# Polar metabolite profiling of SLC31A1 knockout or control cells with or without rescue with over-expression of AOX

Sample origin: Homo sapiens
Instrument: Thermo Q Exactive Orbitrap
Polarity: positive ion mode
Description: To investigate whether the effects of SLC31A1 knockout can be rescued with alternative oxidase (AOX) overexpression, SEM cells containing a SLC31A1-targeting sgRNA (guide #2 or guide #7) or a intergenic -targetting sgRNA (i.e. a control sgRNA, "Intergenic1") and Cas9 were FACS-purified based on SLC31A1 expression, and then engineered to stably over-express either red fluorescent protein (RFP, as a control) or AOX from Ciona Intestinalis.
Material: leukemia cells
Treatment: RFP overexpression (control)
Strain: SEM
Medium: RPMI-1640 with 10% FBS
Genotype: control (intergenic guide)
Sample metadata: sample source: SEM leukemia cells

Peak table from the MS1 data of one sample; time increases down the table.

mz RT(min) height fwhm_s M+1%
401.068 8.57 8.6e4 24 -
665.163 8.57 7.9e4 6 -
721.501 8.57 6.3e4 12 -
294.054 8.57 4.9e4 12 -
135.096 8.59 3.1e5 13 -
294.109 8.59 3.0e5 10 -
463.088 8.59 1.6e5 16 -
133.073 8.59 1.3e5 13 -
86.096 8.59 9.7e4 9 -
510.144 8.59 7.3e4 12 -
358.071 8.59 7.1e4 7 -
144.138 8.59 6.1e4 27 -
120.044 8.59 4.5e4 6 -
175.072 8.62 2.2e5 10 -
71.073 8.62 1.1e5 7 -
375.197 8.62 8.7e4 12 -
432.142 8.62 8.2e4 7 -
688.107 8.62 6.2e4 6 -
259.107 8.64 3.4e5 16 -
251.124 8.64 3.1e5 12 -
132.072 8.64 1.6e5 13 -
284.106 8.64 1.3e5 4 -
362.083 8.64 1.0e5 7 -
172.133 8.64 9.5e4 80 -
290.134 8.64 8.5e4 18 -
177.160 8.64 6.0e4 27 -
123.040 8.64 5.6e4 16 -
98.984 8.67 1.6e5 18 -
86.096 8.67 1.3e5 9 -
248.096 8.67 1.3e5 10 -
229.199 8.67 6.6e4 6 -
164.085 8.69 4.1e5 25 -
442.127 8.69 3.1e5 6 -
164.091 8.69 2.1e5 25 -
480.115 8.69 2.1e5 15 -
246.108 8.69 1.4e5 36 -
441.130 8.69 1.2e5 6 -
188.103 8.69 1.1e5 16 -
431.092 8.69 8.4e4 22 -
110.071 8.72 3.4e5 22 -
319.063 8.72 3.1e5 22 -
373.053 8.72 2.9e5 9 -
260.076 8.72 2.5e5 21 -
367.037 8.72 1.9e5 18 -
259.092 8.72 1.7e5 31 -
305.097 8.72 1.7e5 24 -
403.083 8.72 1.4e5 49 -
405.112 8.72 1.4e5 19 -
562.103 8.72 1.2e5 10 -
431.078 8.72 1.2e5 36 -
295.102 8.72 1.2e5 37 -
333.069 8.72 1.2e5 21 -
297.057 8.72 1.1e5 10 -
131.082 8.72 1.0e5 9 -
132.026 8.72 9.9e4 13 -
127.020 8.72 8.9e4 13 -
475.047 8.72 8.4e4 25 -
758.075 8.72 7.3e4 9 -
513.146 8.72 7.3e4 9 -
103.058 8.72 6.6e4 10 -
148.004 8.74 3.8e5 16 -
368.098 8.74 3.7e5 12 -
291.069 8.74 3.1e5 18 -
245.076 8.74 3.1e5 18 -
232.043 8.74 2.9e5 18 -
296.097 8.74 2.9e5 19 -
405.099 8.74 2.4e5 18 -
306.081 8.74 2.1e5 21 -
208.082 8.74 2.1e5 19 -
258.003 8.74 1.9e5 10 -
304.065 8.74 1.8e5 37 -
312.092 8.74 1.7e5 38 -
552.102 8.74 1.6e5 16 -
315.069 8.74 1.5e5 16 -
424.107 8.74 1.4e5 40 -
314.108 8.74 1.4e5 22 -
376.050 8.74 1.2e5 6 -
230.079 8.74 1.1e5 10 -
423.123 8.74 1.1e5 15 -
176.055 8.74 9.5e4 16 -
287.076 8.74 9.4e4 19 -
180.087 8.74 8.9e4 15 -
119.045 8.74 7.6e4 13 -
458.100 8.74 6.5e4 13 -
379.086 8.77 3.5e5 19 -
377.118 8.77 2.6e5 15 -
261.060 8.77 2.6e5 16 -
156.029 8.77 2.6e5 13 -
523.047 8.77 2.0e5 7 -
270.054 8.77 2.0e5 21 -
264.071 8.77 1.9e5 19 -
398.031 8.77 1.9e5 12 -
258.054 8.77 1.6e5 19 -
285.058 8.77 1.6e5 15 -
284.097 8.77 1.4e5 22 -
396.112 8.77 1.4e5 19 -
143.048 8.77 1.3e5 15 -
447.111 8.77 1.2e5 40 -
108.011 8.77 1.2e5 10 -
227.055 8.77 1.2e5 33 -
318.092 8.77 1.2e5 15 -
736.096 8.77 9.8e4 9 -
405.207 8.77 9.2e4 12 -
101.017 8.77 9.2e4 21 -
273.018 8.77 9.1e4 12 -
390.102 8.77 8.6e4 15 -
344.096 8.77 7.0e4 10 -
165.066 8.77 6.9e4 13 -
199.021 8.79 3.4e5 16 -
773.069 8.79 2.1e5 7 -
267.118 8.79 1.9e5 21 -
332.097 8.79 1.7e5 10 -
279.070 8.79 1.7e5 15 -
307.065 8.79 1.5e5 22 -
97.027 8.79 1.5e5 15 -
249.061 8.79 1.3e5 12 -
233.065 8.79 1.3e5 15 -
113.023 8.79 1.3e5 18 -
84.043 8.79 1.2e5 18 -
485.074 8.79 1.1e5 21 -
170.045 8.79 1.0e5 40 -
399.011 8.82 3.5e5 19 -
611.082 8.82 2.1e5 10 -
276.998 8.82 1.6e5 18 -
205.082 8.82 1.4e5 19 -
149.064 8.82 1.3e5 15 -
159.029 8.82 1.1e5 15 -
335.015 8.82 9.5e4 9 -
406.097 8.82 8.2e4 13 -
333.249 8.82 6.4e4 13 -
433.107 8.84 3.7e5 37 -
72.081 8.84 3.3e5 6 -
324.091 8.84 3.1e5 21 -
206.066 8.84 2.8e5 13 -
95.013 8.84 2.7e5 18 -
218.066 8.84 2.5e5 16 -
288.069 8.84 2.3e5 19 -
333.102 8.84 1.9e5 15 -
400.143 8.84 1.7e5 22 -
273.072 8.84 1.6e5 21 -
374.129 8.84 1.5e5 12 -
295.084 8.84 1.5e5 21 -
373.036 8.84 1.5e5 13 -
128.034 8.84 1.4e5 19 -
289.103 8.84 1.2e5 15 -
246.061 8.84 1.1e5 30 -
322.095 8.84 1.1e5 15 -
310.039 8.84 9.5e4 12 -
395.026 8.84 9.4e4 12 -
154.050 8.84 9.2e4 36 -
277.074 8.84 9.0e4 19 -
187.071 8.84 8.8e4 16 -
92.016 8.84 8.4e4 12 -
333.112 8.84 7.7e4 9 -
368.117 8.84 7.5e4 27 -
207.061 8.84 7.2e4 19 -
461.016 8.84 6.7e4 9 -
302.087 8.84 5.6e4 21 -
426.047 8.86 3.5e5 10 -
237.006 8.86 2.8e5 15 -
255.017 8.86 2.5e5 13 -
426.123 8.86 2.0e5 21 -
408.112 8.86 1.9e5 34 -
430.063 8.86 1.5e5 15 -
436.107 8.86 1.3e5 19 -
316.058 8.86 1.3e5 25 -
486.144 8.86 1.3e5 9 -
197.045 8.86 1.3e5 16 -
413.037 8.86 1.1e5 7 -
282.081 8.86 1.0e5 19 -
234.061 8.86 9.7e4 15 -
359.107 8.86 8.8e4 12 -
351.055 8.86 8.8e4 18 -
375.051 8.86 6.8e4 16 -
144.982 8.89 4.1e5 49 -
486.071 8.89 3.9e5 18 26
97.028 8.89 2.9e5 10 -
532.088 8.89 2.6e5 12 -
435.018 8.89 1.4e5 22 -
303.069 8.89 1.3e5 43 -
460.054 8.89 1.2e5 33 -
398.016 8.89 1.2e5 13 -
243.050 8.89 1.0e5 37 -
371.058 8.89 9.8e4 9 -
213.160 8.89 9.7e4 19 -
370.051 8.89 9.3e4 19 -
112.023 8.89 8.4e4 10 -
458.085 8.89 8.2e4 18 -
255.109 8.89 7.6e4 43 -
339.070 8.91 2.6e5 36 -
428.138 8.91 2.4e5 36 -
394.077 8.91 2.4e5 19 -
274.092 8.91 2.2e5 18 -
248.035 8.91 1.8e5 16 -
146.980 8.91 1.7e5 44 -
391.017 8.91 1.2e5 25 -
377.028 8.91 9.8e4 15 -
244.093 8.91 6.4e4 15 -
147.068 8.94 2.7e5 15 -
289.054 8.94 1.7e5 22 -
370.096 8.94 1.5e5 16 -
416.066 8.94 1.3e5 25 -
73.789 8.94 1.2e5 10 -
209.044 8.94 9.3e4 39 -
393.082 8.94 8.1e4 10 -
313.143 8.94 6.4e4 16 -
363.091 8.96 3.9e5 24 -
85.052 8.96 1.8e5 13 -
789.124 8.96 1.5e5 10 -
442.118 8.96 1.4e5 15 -
507.126 8.96 1.3e5 10 -
373.074 8.96 1.2e5 37 -
449.068 8.96 1.1e5 25 -
331.064 8.96 9.1e4 22 -
96.044 8.96 8.5e4 12 -
158.154 8.99 3.4e5 21 -
848.125 8.99 2.8e5 10 -
327.070 8.99 1.4e5 16 -
693.130 8.99 1.3e5 36 -
330.064 8.99 1.3e5 25 -
281.061 8.99 1.2e5 25 -
446.085 8.99 1.1e5 12 -
420.318 8.99 9.0e4 46 -
176.092 8.99 8.7e4 25 -
381.101 8.99 7.6e4 13 -
73.790 9.01 2.5e5 10 -
385.134 9.01 1.5e5 27 -
375.039 9.01 1.4e5 21 -
381.113 9.01 1.4e5 16 -
414.123 9.01 1.3e5 46 -
181.097 9.01 1.3e5 22 -
321.079 9.01 9.4e4 39 -
415.097 9.01 9.2e4 27 -
251.113 9.01 8.8e4 21 -
186.095 9.01 5.8e4 16 -
102.128 9.04 2.7e5 16 -
301.114 9.04 1.5e5 10 -
686.091 9.04 1.3e5 12 -
390.102 9.04 1.0e5 21 -
190.119 9.04 9.9e4 10 -
184.060 9.04 8.3e4 7 -
158.081 9.04 8.1e4 33 -
200.068 9.04 7.9e4 10 -
80.049 9.04 7.4e4 16 -
74.023 9.06 3.5e5 7 -
157.061 9.06 3.0e5 13 -
492.114 9.06 2.2e5 12 -
457.129 9.06 1.4e5 10 -
309.092 9.06 1.4e5 12 -
539.172 9.06 1.3e5 16 -
173.092 9.06 1.2e5 18 -
308.097 9.06 9.1e4 25 -
350.107 9.06 8.8e4 22 -
225.039 9.06 8.5e4 24 -
134.058 9.09 3.4e5 12 -
543.167 9.09 3.0e5 12 -
111.055 9.09 1.5e5 245 -
130.060 9.09 1.1e5 12 -
254.087 9.09 1.1e5 10 -
416.086 9.09 1.1e5 19 -
315.080 9.09 1.1e5 27 -
124.063 9.09 9.6e4 40 -
70.029 9.09 8.9e4 6 -
130.039 9.09 8.8e4 10 -
318.081 9.09 6.0e4 13 -
346.063 9.11 2.3e5 16 -
253.092 9.11 1.1e5 13 -
272.088 9.11 9.5e4 12 -
241.082 9.11 8.7e4 18 -
365.105 9.11 8.6e4 37 -
235.634 9.11 7.9e4 12 -
211.071 9.11 7.9e4 15 -
319.076 9.11 7.8e4 15 -
165.066 9.11 6.9e4 10 -
351.042 9.11 5.8e4 16 -
348.091 9.11 5.2e4 15 -
369.052 9.14 2.8e5 21 -
133.020 9.14 1.2e5 10 -
420.124 9.14 1.1e5 15 -
279.058 9.14 6.4e4 12 -
422.139 9.14 6.0e4 21 -
190.071 9.16 2.8e5 13 -
340.086 9.16 2.3e5 13 -
569.144 9.16 2.0e5 15 -
200.055 9.16 1.7e5 31 -
363.052 9.16 1.5e5 41 -
337.086 9.16 1.2e5 33 -
486.144 9.16 9.8e4 15 -
167.034 9.16 7.9e4 13 -
431.092 9.16 6.7e4 22 -
177.066 9.16 4.4e4 13 -
258.080 9.18 3.2e5 33 -
339.102 9.18 2.8e5 21 -
301.052 9.18 2.6e5 15 -
188.055 9.18 2.4e5 19 -
364.123 9.18 2.4e5 31 -
164.055 9.18 2.3e5 13 -
364.097 9.18 2.1e5 25 -
380.117 9.18 2.0e5 44 -
224.076 9.18 1.8e5 13 -
473.118 9.18 1.8e5 13 -
463.088 9.18 1.5e5 27 -
267.097 9.18 1.2e5 13 -
395.128 9.18 1.1e5 15 -
127.039 9.18 9.9e4 39 -
409.096 9.18 8.7e4 24 -
185.056 9.18 8.6e4 15 -
423.123 9.18 7.7e4 18 -
318.092 9.18 6.8e4 10 -
371.059 9.18 4.9e4 10 -
290.098 9.21 3.4e5 10 -
410.128 9.21 2.8e5 30 -
238.092 9.21 2.3e5 19 -
291.068 9.21 1.9e5 15 -
316.063 9.21 1.5e5 12 -
386.118 9.21 1.5e5 31 -
449.089 9.21 1.3e5 31 -
305.086 9.21 8.6e4 21 -
216.050 9.21 8.2e4 12 -
263.123 9.21 7.2e4 18 -
429.061 9.21 7.0e4 7 -
333.102 9.21 6.9e4 6 -
133.069 9.23 1.8e5 15 -
229.082 9.23 1.7e5 15 -
407.080 9.23 1.6e5 58 -
389.070 9.23 9.4e4 28 -
233.085 9.23 6.8e4 15 -
407.128 9.23 6.4e4 12 -
480.133 9.23 6.0e4 16 -
361.182 9.26 2.8e5 13 -
101.060 9.26 1.2e5 19 -
196.060 9.26 1.2e5 21 -
119.090 9.26 7.3e4 10 -
358.123 9.28 2.8e5 25 -
88.112 9.28 2.3e5 37 -
172.153 9.28 1.7e5 99 -
412.041 9.31 1.7e5 12 -
180.087 9.31 1.3e5 18 -
494.150 9.31 1.2e5 12 -
269.099 9.31 9.0e4 30 -
279.159 9.31 8.6e4 36 -
470.113 9.31 7.8e4 12 -
96.044 9.31 7.8e4 16 -
128.071 9.31 7.7e4 13 -
311.108 9.31 7.6e4 16 -
449.103 9.31 7.2e4 9 -
332.077 9.31 6.8e4 6 -
365.069 9.31 5.8e4 12 -
510.145 9.31 5.7e4 9 -
159.186 9.31 5.1e4 10 -
162.076 9.33 4.0e5 21 -
110.057 9.33 3.5e5 15 -
172.060 9.33 2.9e5 24 -
537.042 9.33 2.8e5 24 31
130.088 9.33 2.5e5 10 -
347.095 9.33 2.2e5 40 -
323.107 9.33 1.8e5 24 -
507.113 9.33 1.7e5 9 -
479.130 9.33 1.2e5 6 -
359.107 9.33 9.6e4 19 -
226.038 9.33 9.6e4 10 -
227.114 9.33 9.4e4 9 -
89.071 9.33 9.4e4 37 -
528.156 9.33 9.3e4 13 -
150.076 9.33 8.7e4 9 -
338.118 9.33 6.9e4 10 -
594.165 9.33 5.1e4 7 -
139.123 9.36 2.5e5 232 -
85.028 9.36 2.1e5 18 -
227.103 9.36 1.4e5 10 -
475.047 9.36 1.4e5 9 -
153.071 9.36 1.3e5 12 -
130.040 9.36 1.3e5 6 -
190.082 9.36 1.2e5 27 -
554.132 9.36 1.2e5 10 -
556.148 9.36 1.1e5 12 -
80.049 9.36 1.1e5 10 -
177.090 9.36 1.1e5 9 -
232.093 9.36 1.0e5 18 -
130.060 9.36 1.0e5 13 -
470.149 9.36 8.7e4 7 -
461.358 9.36 8.2e4 24 -
359.059 9.36 8.0e4 18 -
447.073 9.36 7.5e4 18 -
107.065 9.36 7.4e4 6 -
75.031 9.36 7.1e4 13 -
126.055 9.36 7.0e4 12 -
314.134 9.36 6.1e4 12 -
122.071 9.36 6.1e4 16 -
167.154 9.36 4.8e4 7 -
130.010 9.38 3.4e5 12 -
295.113 9.38 3.3e5 12 -
265.111 9.38 2.4e5 39 -
130.090 9.38 2.1e5 16 -
90.091 9.38 1.9e5 52 -
327.007 9.38 1.4e5 61 -
192.024 9.38 1.1e5 7 -
157.134 9.38 1.1e5 33 -
371.040 9.38 9.9e4 24 -
100.076 9.38 8.4e4 12 -
